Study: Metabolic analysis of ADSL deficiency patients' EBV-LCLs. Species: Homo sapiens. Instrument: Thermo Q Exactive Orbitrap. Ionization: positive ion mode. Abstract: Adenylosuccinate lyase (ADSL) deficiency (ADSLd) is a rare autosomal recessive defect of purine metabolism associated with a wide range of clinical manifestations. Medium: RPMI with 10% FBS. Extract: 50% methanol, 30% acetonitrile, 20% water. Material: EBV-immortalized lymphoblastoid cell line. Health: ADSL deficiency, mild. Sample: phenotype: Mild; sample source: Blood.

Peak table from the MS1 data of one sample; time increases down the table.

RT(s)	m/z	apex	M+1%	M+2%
594	156.057	1.1e5	-	-
594	182.081	9.4e4	-	-
594	196.097	8.2e4	-	-
594	206.103	8.1e4	-	-
596	130.050	6.2e5	-	-
596	153.991	3.6e5	-	-
596	261.121	3.2e5	-	-
596	193.984	2.8e5	-	-
596	365.079	2.7e5	-	-
596	284.993	2.0e5	-	-
596	344.035	1.9e5	-	-
596	139.050	1.9e5	-	-
596	205.118	1.6e5	-	-
596	152.071	1.4e5	-	-
596	149.117	1.3e5	-	-
596	168.123	1.3e5	-	-
596	208.128	1.2e5	-	-
596	137.984	1.2e5	-	-
596	217.118	1.1e5	-	-
596	180.102	1.1e5	-	-
596	146.165	1.1e5	-	-
596	212.010	1.1e5	-	-
596	239.089	1.1e5	-	-
596	304.212	1.1e5	-	-
596	161.092	9.7e4	-	-
596	218.110	9.4e4	-	-
596	237.170	9.4e4	-	-
596	190.050	8.4e4	-	-
596	232.128	8.4e4	-	-
596	262.144	8.2e4	-	-
596	118.091	7.8e4	-	-
596	540.447	7.6e4	-	-
596	321.115	7.6e4	-	-
596	170.093	7.3e4	-	-
596	162.985	7.3e4	-	-
597	349.118	6.3e5	-	-
597	230.186	2.2e5	-	-
597	332.999	1.6e5	-	-
597	193.095	1.6e5	-	-
597	174.113	1.3e5	-	-
